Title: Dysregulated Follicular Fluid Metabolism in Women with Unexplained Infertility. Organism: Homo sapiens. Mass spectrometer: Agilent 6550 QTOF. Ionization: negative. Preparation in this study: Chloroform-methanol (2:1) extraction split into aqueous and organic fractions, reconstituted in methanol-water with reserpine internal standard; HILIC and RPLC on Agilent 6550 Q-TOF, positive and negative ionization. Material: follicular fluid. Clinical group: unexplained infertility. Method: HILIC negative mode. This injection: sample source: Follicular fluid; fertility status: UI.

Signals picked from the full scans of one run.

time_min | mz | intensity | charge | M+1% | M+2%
16.60 | 130.8886 | 5.0e4 | 1 | 12 | 41
16.60 | 128.8914 | 4.3e4 | 1 | 13 | -
16.60 | 268.9676 | 2.8e3 | - | - | -
16.60 | 270.9632 | 2.4e3 | 1 | 20 | -
16.70 | 153.8678 | 3.5e3 | - | - | -
16.70 | 155.8649 | 2.1e3 | - | - | -
16.70 | 177.0192 | 1.5e3 | - | - | -
16.74 | 161.8413 | 3.2e4 | - | - | -
16.74 | 159.8442 | 3.1e4 | - | - | -
16.74 | 174.9553 | 3.0e4 | 1 | 4 | -
16.74 | 198.9536 | 6.6e3 | - | - | -
16.74 | 164.9262 | 6.5e3 | - | - | -
16.74 | 166.9232 | 2.2e3 | - | - | -
16.74 | 197.9564 | 1.8e3 | - | - | -
16.77 | 163.8386 | 1.4e4 | - | - | -
16.77 | 130.9651 | 4.1e3 | - | - | -
16.82 | 165.8358 | 5.4e3 | - | - | -
16.82 | 167.8337 | 1.7e3 | - | - | -
16.87 | 166.8338 | 1.1e4 | - | - | -
16.92 | 164.8359 | 5.3e4 | - | - | -
16.93 | 162.8387 | 1.7e5 | - | - | -
16.93 | 198.8075 | 1.9e3 | - | - | -
16.95 | 160.8415 | 1.7e5 | - | - | -
16.95 | 158.8456 | 8.4e3 | - | - | -
17.11 | 170.8326 | 1.1e5 | 1 | 5 | 84
17.11 | 176.8249 | 9.7e3 | - | - | -
17.11 | 173.8301 | 5.4e3 | - | - | -
17.12 | 168.8354 | 6.7e4 | - | - | -
17.12 | 174.8275 | 3.9e4 | - | - | -
17.12 | 306.6953 | 3.2e3 | - | - | -
17.12 | 310.6914 | 2.0e3 | - | - | -
17.12 | 442.5594 | 2.0e3 | - | - | -
17.12 | 444.5579 | 1.8e3 | - | - | -
17.12 | 440.5625 | 1.5e3 | - | - | -
17.14 | 308.6939 | 2.7e3 | - | - | -
17.14 | 175.8268 | 2.1e3 | - | - | -
17.14 | 304.6982 | 1.9e3 | - | - | -
17.14 | 446.5546 | 1.7e3 | - | - | -
17.14 | 154.9321 | 1.5e3 | - | - | -
17.21 | 257.0691 | 1.4e3 | - | - | -
17.26 | 175.0422 | 1.5e4 | - | - | -
17.26 | 303.0510 | 1.5e3 | - | - | -
17.31 | 223.8386 | 5.0e3 | - | - | -
17.46 | 186.8726 | 2.0e3 | - | - | -
17.50 | 219.8447 | 4.1e4 | - | - | -
17.50 | 373.9017 | 1.6e3 | - | - | -
17.53 | 256.8208 | 2.5e3 | - | - | -
17.53 | 371.9048 | 1.8e3 | - | - | -
17.57 | 257.8184 | 2.9e4 | - | - | -
17.57 | 258.8182 | 2.5e3 | - | - | -
17.61 | 221.8417 | 2.5e4 | - | - | -
17.61 | 217.8487 | 3.1e3 | - | - | -
17.65 | 176.0437 | 1.8e3 | - | - | -
17.67 | 249.0378 | 1.6e3 | - | - | -
17.77 | 255.8213 | 3.0e4 | - | - | -
17.77 | 184.8753 | 4.9e3 | - | - | -
17.83 | 220.8445 | 3.5e3 | - | - | -
17.84 | 222.8420 | 2.5e3 | - | - | -
17.86 | 259.8153 | 1.0e4 | - | - | -
17.86 | 253.8255 | 2.4e3 | - | - | -
17.86 | 335.9280 | 1.5e3 | - | - | -
17.93 | 247.0399 | 3.6e3 | 1 | 18 | 39
17.93 | 261.8127 | 1.6e3 | - | - | -
18.09 | 210.9490 | 1.7e3 | - | - | -
18.12 | 132.8857 | 1.6e3 | - | - | -
18.23 | 230.9537 | 1.5e3 | - | - | -
18.25 | 306.9362 | 2.0e3 | 1 | 23 | -
18.28 | 130.8882 | 4.2e3 | - | - | -
18.30 | 184.9493 | 1.4e3 | - | - | -
18.31 | 230.9554 | 1.4e3 | - | - | -
18.40 | 132.8803 | 1.9e3 | - | - | -
18.42 | 146.8659 | 1.9e4 | - | - | -
18.43 | 182.9538 | 1.7e3 | - | - | -
18.62 | 228.9591 | 1.9e3 | - | - | -
18.64 | 144.8688 | 2.0e4 | - | - | -
18.69 | 148.8628 | 7.2e3 | - | - | -
18.74 | 210.9478 | 1.7e3 | - | - | -
18.82 | 263.8514 | 1.4e3 | - | - | -
18.82 | 150.8601 | 1.4e3 | - | - | -
18.84 | 128.8913 | 3.8e3 | - | - | -
18.94 | 262.7832 | 1.4e3 | - | - | -
19.00 | 134.8649 | 4.1e3 | - | - | -
19.03 | 136.8625 | 1.7e3 | - | - | -
19.08 | 312.8812 | 1.4e3 | - | - | -
19.10 | 169.8331 | 1.9e3 | - | - | -
19.18 | 246.0952 | 7.7e3 | - | - | -
19.18 | 161.8464 | 2.3e3 | - | - | -
19.20 | 116.0493 | 1.8e3 | - | - | -
19.21 | 203.0813 | 4.2e3 | 1 | 15 | -
19.21 | 354.9928 | 1.5e3 | - | - | -
19.23 | 245.0924 | 4.9e4 | - | - | -
19.23 | 303.0507 | 5.0e3 | - | - | -
19.26 | 116.0356 | 2.2e3 | - | - | -
19.26 | 133.0136 | 1.4e3 | - | - | -
19.42 | 305.0482 | 1.7e3 | - | - | -
19.49 | 201.1022 | 1.8e3 | - | - | -
19.67 | 161.8460 | 1.9e3 | - | - | -
19.80 | 159.8589 | 1.7e3 | - | - | -
